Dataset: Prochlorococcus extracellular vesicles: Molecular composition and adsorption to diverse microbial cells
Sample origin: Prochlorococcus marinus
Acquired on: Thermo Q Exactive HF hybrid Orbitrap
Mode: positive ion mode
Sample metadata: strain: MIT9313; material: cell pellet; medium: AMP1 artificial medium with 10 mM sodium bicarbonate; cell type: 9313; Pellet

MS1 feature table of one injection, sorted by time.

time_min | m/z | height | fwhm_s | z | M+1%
9.95 | 825.063 | 7.8e4 | 12 | - | -
9.96 | 152.983 | 2.7e5 | 62 | - | -
9.96 | 154.980 | 2.0e5 | 52 | - | -
9.96 | 207.983 | 1.2e5 | 44 | - | -
9.96 | 498.057 | 9.9e4 | 20 | - | -
9.96 | 205.986 | 9.7e4 | 38 | - | -
9.96 | 244.058 | 9.4e4 | 5 | - | -
9.96 | 372.081 | 8.5e4 | 6 | - | -
9.98 | 209.987 | 2.0e5 | 62 | - | -
9.98 | 214.017 | 7.6e4 | 30 | - | -
9.98 | 354.079 | 7.1e4 | 9 | - | -
10.00 | 251.099 | 1.3e5 | 6 | - | -
10.00 | 211.984 | 1.3e5 | 67 | - | -
10.00 | 331.054 | 6.8e4 | 7 | - | -
10.01 | 85.077 | 6.4e5 | 14 | - | -
10.01 | 99.056 | 3.7e5 | 15 | - | -
10.01 | 289.929 | 2.0e5 | 62 | - | -
10.01 | 210.072 | 1.7e5 | 6 | - | -
10.01 | 287.932 | 1.6e5 | 57 | - | -
10.01 | 291.926 | 1.5e5 | 54 | - | -
10.01 | 239.037 | 1.0e5 | 42 | - | -
10.03 | 203.103 | 7.5e5 | 14 | 1 | 10
10.03 | 124.087 | 6.2e5 | 38 | - | -
10.03 | 141.006 | 3.8e5 | 20 | 1 | 11
10.03 | 803.304 | 1.7e5 | 7 | 1 | 36
10.03 | 189.123 | 1.7e5 | 13 | - | -
10.03 | 202.041 | 1.1e5 | 23 | - | -
10.03 | 277.953 | 8.0e4 | 28 | - | -
10.03 | 161.033 | 7.5e4 | 6 | - | -
10.04 | 183.034 | 4.0e5 | 23 | - | -
10.04 | 186.028 | 2.1e5 | 9 | - | -
10.04 | 715.181 | 1.8e5 | 9 | 1 | 45
10.04 | 773.138 | 1.2e5 | 6 | 1 | 42
10.04 | 185.031 | 1.1e5 | 8 | - | -
10.04 | 257.989 | 1.1e5 | 6 | - | -
10.04 | 768.184 | 8.7e4 | 6 | - | -
10.04 | 259.987 | 8.4e4 | 7 | - | -
10.04 | 770.182 | 8.0e4 | 6 | - | -
10.06 | 244.129 | 3.2e5 | 11 | - | -
10.06 | 737.163 | 2.3e5 | 10 | 1 | 42
10.06 | 191.103 | 2.2e5 | 7 | - | -
10.06 | 208.133 | 1.5e5 | 19 | - | -
10.06 | 242.021 | 1.3e5 | 6 | - | -
10.06 | 198.997 | 7.7e4 | 6 | - | -
10.07 | 88.076 | 4.7e5 | 10 | - | -
10.07 | 170.092 | 2.6e5 | 18 | - | -
10.07 | 240.023 | 1.7e5 | 10 | - | -
10.07 | 277.140 | 1.2e5 | 13 | - | -
10.07 | 134.081 | 1.1e5 | 7 | - | -
10.07 | 245.107 | 9.4e4 | 11 | - | -
10.09 | 235.129 | 1.9e5 | 9 | - | -
10.09 | 82.014 | 1.8e5 | 12 | - | -
10.09 | 448.162 | 6.8e4 | 6 | - | -
10.10 | 147.100 | 5.9e5 | 20 | - | -
10.10 | 250.128 | 1.7e5 | 8 | - | -
10.10 | 213.123 | 1.3e5 | 11 | - | -
10.10 | 731.158 | 6.6e4 | 11 | - | -
10.12 | 101.108 | 2.0e5 | 181 | - | -
10.12 | 125.108 | 1.9e5 | 86 | - | -
10.12 | 821.359 | 1.2e5 | 14 | 1 | 54
10.12 | 169.097 | 8.3e4 | 8 | - | -
10.12 | 702.201 | 7.1e4 | 7 | - | -
10.12 | 184.075 | 6.7e4 | 16 | - | -
10.13 | 124.087 | 6.4e5 | 4 | - | -
10.13 | 681.203 | 4.2e5 | 9 | 1 | 35
10.13 | 191.111 | 9.2e4 | 45 | - | -
10.15 | 639.225 | 7.4e5 | 22 | - | -
10.15 | 498.190 | 2.8e5 | 19 | - | -
10.15 | 677.270 | 2.5e5 | 16 | - | -
10.15 | 84.064 | 2.3e5 | 447 | - | -
10.15 | 720.294 | 1.8e5 | 17 | - | -
10.15 | 641.231 | 8.4e4 | 14 | - | -
10.16 | 172.116 | 4.4e5 | 58 | - | -
10.16 | 214.071 | 3.0e5 | 16 | - | -
10.16 | 224.128 | 2.9e5 | 110 | - | -
10.16 | 145.097 | 2.1e5 | 54 | - | -
10.16 | 166.136 | 2.0e5 | 22 | - | -
10.16 | 715.287 | 1.7e5 | 19 | - | -
10.16 | 164.126 | 1.5e5 | 19 | - | -
10.16 | 152.047 | 1.3e5 | 7 | - | -
10.16 | 149.112 | 1.2e5 | 17 | - | -
10.16 | 524.272 | 8.7e4 | 13 | - | -
10.16 | 186.124 | 8.1e4 | 66 | - | -
10.18 | 85.077 | 7.3e5 | 4 | - | -
10.18 | 95.061 | 5.8e5 | 14 | - | -
10.18 | 130.123 | 3.6e5 | 30 | - | -
10.18 | 126.055 | 3.4e5 | 50 | - | -
10.18 | 228.207 | 2.0e5 | 20 | - | -
10.18 | 338.342 | 1.3e5 | 67 | - | -
10.18 | 668.220 | 1.3e5 | 21 | - | -
10.18 | 132.066 | 1.2e5 | 7 | - | -
10.18 | 222.098 | 1.1e5 | 16 | - | -
10.18 | 313.176 | 1.1e5 | 29 | - | -
10.18 | 287.124 | 7.7e4 | 11 | - | -
10.19 | 166.053 | 6.4e5 | 8 | - | -
10.19 | 114.559 | 4.4e5 | 104 | - | -
10.19 | 158.081 | 2.2e5 | 10 | - | -
10.19 | 246.181 | 1.9e5 | 10 | - | -
10.19 | 305.134 | 1.2e5 | 10 | - | -
10.19 | 192.087 | 8.3e4 | 9 | - | -
10.19 | 223.192 | 8.2e4 | 28 | - | -
10.19 | 173.128 | 7.8e4 | 13 | - | -
10.19 | 459.161 | 7.7e4 | 13 | - | -
10.19 | 117.103 | 6.7e4 | 11 | - | -
10.21 | 436.145 | 4.0e5 | 18 | 1 | 19
10.21 | 239.139 | 3.9e5 | 42 | - | -
10.21 | 760.298 | 3.8e5 | 17 | 1 | 31
10.21 | 243.207 | 3.3e5 | 81 | - | -
10.21 | 157.097 | 2.7e5 | 12 | - | -
10.21 | 292.102 | 2.3e5 | 24 | - | -
10.21 | 139.087 | 1.8e5 | 85 | - | -
10.21 | 868.322 | 1.7e5 | 26 | - | -
10.21 | 719.184 | 1.6e5 | 26 | 1 | 63
10.21 | 127.062 | 1.3e5 | 18 | - | -
10.21 | 518.135 | 1.3e5 | 8 | - | -
10.21 | 400.244 | 1.2e5 | 25 | - | -
10.21 | 255.091 | 1.2e5 | 52 | - | -
10.21 | 129.139 | 1.1e5 | 29 | - | -
10.21 | 114.055 | 1.0e5 | 24 | - | -
10.21 | 108.081 | 9.8e4 | 22 | - | -
10.21 | 224.048 | 8.2e4 | 16 | - | -
10.22 | 640.227 | 2.3e5 | 18 | - | -
10.22 | 716.291 | 7.2e4 | 8 | - | -
10.24 | 194.085 | 3.5e5 | 51 | - | -
10.24 | 138.055 | 2.6e5 | 39 | - | -
10.24 | 663.244 | 1.2e5 | 23 | - | -
10.24 | 298.097 | 1.2e5 | 24 | - | -
10.24 | 668.721 | 1.0e5 | 6 | - | -
10.24 | 891.305 | 9.9e4 | 46 | - | -
10.24 | 764.178 | 8.1e4 | 13 | - | -
10.24 | 241.155 | 7.9e4 | 64 | - | -
10.24 | 228.196 | 7.6e4 | 40 | - | -
10.24 | 142.086 | 6.8e4 | 6 | - | -
10.24 | 86.097 | 6.7e4 | 13 | - | -
10.24 | 226.108 | 6.7e4 | 14 | - | -
10.26 | 190.107 | 8.4e5 | 47 | - | -
10.26 | 302.117 | 4.1e5 | 11 | - | -
10.26 | 110.055 | 4.0e5 | 15 | - | -
10.26 | 221.128 | 1.8e5 | 31 | - | -
10.26 | 194.059 | 1.7e5 | 83 | - | -
10.26 | 115.062 | 9.4e4 | 18 | - | -
10.26 | 127.098 | 9.0e4 | 6 | - | -
10.26 | 869.325 | 7.2e4 | 15 | - | -
10.27 | 96.045 | 3.1e5 | 57 | - | -
10.27 | 244.118 | 8.3e4 | 18 | - | -
10.27 | 245.186 | 8.3e4 | 79 | - | -
10.27 | 186.222 | 8.0e4 | 56 | - | -
10.27 | 115.050 | 7.5e4 | 14 | - | -
10.29 | 224.113 | 1.9e5 | 9 | - | -
10.29 | 721.187 | 1.2e5 | 29 | 1 | 72
10.29 | 94.547 | 9.6e4 | 4 | - | -
10.30 | 161.092 | 5.4e5 | 11 | - | -
10.30 | 786.165 | 3.3e5 | 14 | 1 | 33
10.30 | 165.064 | 1.3e5 | 24 | - | -
10.30 | 226.180 | 1.2e5 | 74 | - | -
10.30 | 159.077 | 8.6e4 | 12 | - | -
10.30 | 194.104 | 7.8e4 | 55 | - | -
10.30 | 182.092 | 7.1e4 | 12 | - | -
10.32 | 193.134 | 8.4e4 | 45 | - | -
10.32 | 185.092 | 7.5e4 | 22 | - | -
10.32 | 310.054 | 7.4e4 | 4 | - | -
10.32 | 296.074 | 7.4e4 | 15 | - | -
10.32 | 212.165 | 6.9e4 | 50 | - | -
10.32 | 107.061 | 6.7e4 | 14 | - | -
10.32 | 111.075 | 6.6e4 | 16 | - | -
10.33 | 247.058 | 6.9e5 | 7 | - | -
10.33 | 838.295 | 3.4e5 | 10 | - | -
10.33 | 701.191 | 3.1e5 | 37 | 1 | 42
10.33 | 144.066 | 2.8e5 | 16 | - | -
10.33 | 334.113 | 1.1e5 | 24 | - | -
10.33 | 177.087 | 1.1e5 | 6 | - | -
10.33 | 115.059 | 9.9e4 | 6 | - | -
10.33 | 679.706 | 9.1e4 | 15 | - | -
10.33 | 357.177 | 7.7e4 | 9 | - | -
10.33 | 763.175 | 7.2e4 | 14 | - | -
10.33 | 721.691 | 6.7e4 | 15 | - | -
10.35 | 98.061 | 2.4e5 | 41 | - | -
10.35 | 140.011 | 1.3e5 | 20 | - | -
10.35 | 231.116 | 1.1e5 | 36 | - | -
10.35 | 98.985 | 8.1e4 | 19 | - | -
10.35 | 113.046 | 7.5e4 | 13 | - | -
10.35 | 169.108 | 7.2e4 | 33 | - | -
10.36 | 176.139 | 5.2e5 | 12 | - | -
10.36 | 188.054 | 4.0e5 | 13 | - | -
10.36 | 349.111 | 2.7e5 | 9 | - | -
10.36 | 200.078 | 2.2e5 | 13 | - | -
10.36 | 190.155 | 1.9e5 | 10 | - | -
10.36 | 363.127 | 1.3e5 | 9 | - | -
10.36 | 808.935 | 1.1e5 | 6 | 2 | 70
10.36 | 102.034 | 8.1e4 | 15 | - | -
10.36 | 195.088 | 7.1e4 | 42 | - | -
10.38 | 244.264 | 2.2e5 | 112 | - | -
10.38 | 175.098 | 1.7e5 | 86 | - | -
10.38 | 198.062 | 1.5e5 | 11 | - | -
10.38 | 236.113 | 1.3e5 | 9 | - | -
10.38 | 321.116 | 1.1e5 | 9 | - | -
10.38 | 160.133 | 6.9e4 | 15 | - | -
10.39 | 204.087 | 4.2e5 | 33 | - | -
10.39 | 168.066 | 3.6e5 | 47 | - | -
10.39 | 247.129 | 1.7e5 | 28 | - | -
10.39 | 229.191 | 1.3e5 | 54 | - | -
10.39 | 184.083 | 1.2e5 | 11 | - | -
10.41 | 116.071 | 2.2e5 | 37 | - | -
10.42 | 156.042 | 6.9e5 | 11 | - | -
10.42 | 142.098 | 3.7e5 | 32 | - | -
10.42 | 230.114 | 3.0e5 | 17 | - | -
10.42 | 488.178 | 1.9e5 | 16 | - | -
10.42 | 102.092 | 1.5e5 | 14 | - | -
10.42 | 129.102 | 1.2e5 | 87 | - | -
10.42 | 165.114 | 1.2e5 | 61 | - | -
10.42 | 178.109 | 1.1e5 | 57 | - | -
10.42 | 110.060 | 9.9e4 | 71 | - | -
10.42 | 189.114 | 8.4e4 | 27 | - | -
10.42 | 84.081 | 8.3e4 | 12 | - | -
10.42 | 146.118 | 7.4e4 | 47 | - | -
10.44 | 93.055 | 5.7e5 | 10 | - | -
10.44 | 162.076 | 4.9e5 | 8 | - | -
10.44 | 97.029 | 4.5e5 | 12 | - | -
10.44 | 113.091 | 1.3e5 | 88 | - | -
10.46 | 358.171 | 4.8e5 | 12 | 1 | 18
10.46 | 163.060 | 3.8e5 | 12 | - | -
10.46 | 531.191 | 2.9e5 | 8 | 1 | 21
10.46 | 85.029 | 2.2e5 | 10 | - | -
10.46 | 299.059 | 2.1e5 | 10 | - | -
10.46 | 419.232 | 1.4e5 | 11 | - | -
10.46 | 145.050 | 1.4e5 | 10 | - | -
10.46 | 127.039 | 1.3e5 | 12 | - | -
10.46 | 174.076 | 1.2e5 | 11 | - | -
10.46 | 334.081 | 9.2e4 | 9 | - | -
10.46 | 180.087 | 7.9e4 | 19 | - | -
10.46 | 245.201 | 7.6e4 | 20 | - | -
10.47 | 261.115 | 1.3e5 | 10 | - | -
10.47 | 208.039 | 1.0e5 | 71 | - | -
10.47 | 115.557 | 9.9e4 | 27 | - | -
10.47 | 183.143 | 9.2e4 | 39 | - | -
10.47 | 286.150 | 7.8e4 | 9 | - | -
10.47 | 425.213 | 7.1e4 | 11 | - | -
10.47 | 199.181 | 6.8e4 | 13 | - | -
10.49 | 457.112 | 3.7e5 | 20 | 1 | 24
10.49 | 134.081 | 3.3e5 | 11 | - | -
10.49 | 196.017 | 1.5e5 | 76 | - | -
10.49 | 272.295 | 8.8e4 | 57 | - | -
10.50 | 168.077 | 8.8e4 | 35 | - | -
10.52 | 257.147 | 6.7e5 | 9 | - | -
10.52 | 155.093 | 1.1e5 | 66 | - | -
10.52 | 235.165 | 8.9e4 | 18 | - | -
10.52 | 296.074 | 8.3e4 | 7 | - | -
10.52 | 112.076 | 8.0e4 | 28 | - | -
10.52 | 157.108 | 8.0e4 | 59 | - | -
10.52 | 156.065 | 7.7e4 | 36 | - | -
10.52 | 155.118 | 6.6e4 | 29 | - | -
10.53 | 128.118 | 3.9e5 | 77 | - | -
10.53 | 150.103 | 1.7e5 | 77 | - | -
10.53 | 206.103 | 1.4e5 | 18 | - | -
10.53 | 164.093 | 1.2e5 | 83 | - | -
10.53 | 520.168 | 9.7e4 | 5 | - | -
10.53 | 270.148 | 8.9e4 | 27 | - | -
10.53 | 125.090 | 7.5e4 | 54 | - | -
10.55 | 139.098 | 2.6e5 | 104 | - | -
10.55 | 151.098 | 2.6e5 | 108 | - | -
10.55 | 109.076 | 2.4e5 | 240 | - | -
10.55 | 305.138 | 2.2e5 | 9 | - | -
10.55 | 105.043 | 2.2e5 | 12 | - | -
10.55 | 179.093 | 1.9e5 | 86 | - | -
10.55 | 181.108 | 1.5e5 | 25 | - | -
10.55 | 202.109 | 1.2e5 | 71 | - | -
10.55 | 168.069 | 1.2e5 | 31 | - | -
10.55 | 230.140 | 1.1e5 | 61 | - | -
10.55 | 177.114 | 1.0e5 | 59 | - | -
10.55 | 703.185 | 9.5e4 | 9 | - | -
10.55 | 104.107 | 7.9e4 | 45 | - | -
10.55 | 304.175 | 7.6e4 | 28 | - | -
10.55 | 167.082 | 7.5e4 | 25 | - | -
10.55 | 302.138 | 6.8e4 | 6 | - | -
10.56 | 266.067 | 3.4e5 | 9 | - | -
10.56 | 307.081 | 3.3e5 | 8 | 1 | 18
10.56 | 137.071 | 1.1e5 | 76 | - | -
10.56 | 165.077 | 7.4e4 | 83 | - | -
10.56 | 282.041 | 7.0e4 | 7 | - | -
10.58 | 186.076 | 3.5e5 | 46 | - | -
10.58 | 106.087 | 2.6e5 | 151 | - | -
10.58 | 87.092 | 2.0e5 | 37 | - | -
10.58 | 144.077 | 2.0e5 | 75 | - | -
10.58 | 193.109 | 1.2e5 | 70 | - | -
10.58 | 436.167 | 1.2e5 | 8 | - | -
10.58 | 99.092 | 1.1e5 | 63 | - | -
10.58 | 391.285 | 8.6e4 | 37 | - | -
10.58 | 123.092 | 8.4e4 | 76 | - | -
10.58 | 274.187 | 8.3e4 | 14 | - | -
10.58 | 180.113 | 8.3e4 | 51 | - | -
10.59 | 447.159 | 3.3e5 | 42 | - | -
10.59 | 130.061 | 1.2e5 | 66 | - | -
10.59 | 172.072 | 1.1e5 | 49 | - | -
10.59 | 158.092 | 1.0e5 | 60 | - | -
10.59 | 186.106 | 9.8e4 | 7 | - | -
10.59 | 384.120 | 8.0e4 | 8 | - | -
10.59 | 171.088 | 7.3e4 | 20 | - | -
10.59 | 172.108 | 6.6e4 | 9 | - | -
10.61 | 230.096 | 7.1e5 | 9 | 1 | 14
10.61 | 362.138 | 4.7e5 | 11 | 1 | 18
10.61 | 425.145 | 3.0e5 | 6 | - | -
10.61 | 129.077 | 1.6e5 | 84 | - | -
10.61 | 155.129 | 1.3e5 | 60 | - | -
10.61 | 273.148 | 1.1e5 | 36 | - | -
10.61 | 170.129 | 1.1e5 | 25 | - | -
10.61 | 187.144 | 8.5e4 | 41 | - | -
10.61 | 140.037 | 7.0e4 | 18 | - | -
10.61 | 154.061 | 6.7e4 | 32 | - | -
10.62 | 385.129 | 3.8e5 | 9 | 1 | 18
10.62 | 890.304 | 2.7e5 | 21 | - | -
10.62 | 275.135 | 1.5e5 | 13 | - | -
10.62 | 142.119 | 1.1e5 | 29 | - | -
10.62 | 162.103 | 7.4e4 | 41 | - | -
10.62 | 167.154 | 7.4e4 | 32 | - | -
10.64 | 223.094 | 5.4e5 | 11 | - | -
10.64 | 97.040 | 3.5e5 | 15 | - | -
10.64 | 112.051 | 2.5e5 | 82 | - | -
10.64 | 165.064 | 1.6e5 | 18 | - | -
10.64 | 95.025 | 1.4e5 | 19 | - | -
10.64 | 304.100 | 1.0e5 | 8 | - | -
10.64 | 191.093 | 7.5e4 | 60 | - | -
10.65 | 263.074 | 7.1e5 | 12 | - | -
10.65 | 113.035 | 3.2e5 | 14 | - | -
10.65 | 225.207 | 3.0e5 | 239 | 1 | 23
10.65 | 860.268 | 2.2e5 | 11 | 1 | 47
10.65 | 86.035 | 1.8e5 | 11 | - | -
10.65 | 285.056 | 1.5e5 | 20 | - | -
10.65 | 84.056 | 1.4e5 | 75 | - | -
10.65 | 188.093 | 8.2e4 | 60 | - | -
10.65 | 163.123 | 6.9e4 | 39 | - | -
10.67 | 204.049 | 6.2e5 | 13 | - | -
10.67 | 183.064 | 5.9e5 | 12 | - | -
10.67 | 141.029 | 2.0e5 | 13 | - | -
10.67 | 184.108 | 1.2e5 | 24 | - | -
10.67 | 136.051 | 1.1e5 | 13 | - | -
10.67 | 265.071 | 9.2e4 | 10 | - | -
10.67 | 177.135 | 7.1e4 | 21 | - | -
10.67 | 177.077 | 6.7e4 | 14 | - | -
10.69 | 393.155 | 7.2e5 | 12 | 1 | 15
10.69 | 131.118 | 4.3e5 | 32 | - | -
10.69 | 224.088 | 2.9e5 | 10 | - | -
10.69 | 245.076 | 2.4e5 | 12 | - | -
10.69 | 776.294 | 2.3e5 | 9 | 1 | 34
10.69 | 192.087 | 2.1e5 | 12 | - | -
10.69 | 220.023 | 1.5e5 | 10 | - | -
10.69 | 126.077 | 1.1e5 | 44 | - | -
10.69 | 84.045 | 9.5e4 | 46 | - | -
10.69 | 882.235 | 7.9e4 | 8 | - | -
10.70 | 119.082 | 8.5e5 | 8 | - | -
10.70 | 180.062 | 4.0e5 | 8 | - | -
10.70 | 221.088 | 3.7e5 | 9 | - | -
10.70 | 127.062 | 2.8e5 | 21 | - | -
10.70 | 250.051 | 2.2e5 | 24 | - | -
10.70 | 798.263 | 1.7e5 | 9 | 1 | 46
10.70 | 161.092 | 1.6e5 | 10 | - | -
10.70 | 130.159 | 1.4e5 | 114 | - | -
10.70 | 264.076 | 9.1e4 | 13 | - | -
10.70 | 139.062 | 8.7e4 | 15 | - | -
10.72 | 130.047 | 3.6e5 | 8 | - | -
10.72 | 193.064 | 1.8e5 | 14 | - | -
10.72 | 181.083 | 1.5e5 | 30 | - | -
10.72 | 135.067 | 1.1e5 | 72 | - | -
10.72 | 155.076 | 7.6e4 | 19 | - | -
10.72 | 171.074 | 6.9e4 | 8 | - | -
10.73 | 682.236 | 1.7e5 | 14 | - | -
10.73 | 820.243 | 1.3e5 | 9 | - | -
10.73 | 223.054 | 1.3e5 | 10 | - | -
10.75 | 431.168 | 1.0e5 | 15 | - | -
10.75 | 150.051 | 6.6e4 | 38 | - | -
10.76 | 302.065 | 1.4e5 | 15 | - | -
10.76 | 128.071 | 8.5e4 | 46 | - | -
10.78 | 138.103 | 1.8e5 | 108 | - | -
10.78 | 165.064 | 1.5e5 | 12 | - | -
10.78 | 825.175 | 9.0e4 | 10 | 1 | 59
10.78 | 173.082 | 7.3e4 | 53 | - | -
10.78 | 205.108 | 7.3e4 | 47 | - | -
10.78 | 236.113 | 7.2e4 | 10 | - | -
10.79 | 180.051 | 3.8e5 | 10 | - | -
10.79 | 181.048 | 8.8e4 | 43 | - | -
10.79 | 150.066 | 7.4e4 | 73 | - | -
10.79 | 202.040 | 6.7e4 | 12 | - | -
10.81 | 334.137 | 1.1e5 | 12 | - | -
10.81 | 146.081 | 1.0e5 | 12 | - | -
10.81 | 174.088 | 9.3e4 | 15 | - | -
10.82 | 187.108 | 1.5e5 | 16 | - | -
10.82 | 667.287 | 1.1e5 | 17 | 2 | 86
10.86 | 88.051 | 2.7e5 | 78 | - | -
10.86 | 146.980 | 2.1e5 | 57 | - | -
10.87 | 142.052 | 1.3e5 | 75 | - | -
10.87 | 226.021 | 9.7e4 | 20 | - | -
10.89 | 199.041 | 8.1e5 | 52 | - | -
10.89 | 225.021 | 3.4e5 | 35 | - | -
10.89 | 313.000 | 2.6e5 | 34 | - | -
10.89 | 201.039 | 2.4e5 | 39 | - | -
10.89 | 269.011 | 1.7e5 | 23 | 1 | 23
10.89 | 97.992 | 1.7e5 | 86 | - | -
10.89 | 166.083 | 1.2e5 | 28 | - | -
10.89 | 227.018 | 1.2e5 | 23 | - | -
10.89 | 161.999 | 9.2e4 | 14 | - | -
10.90 | 275.091 | 1.8e5 | 48 | - | -
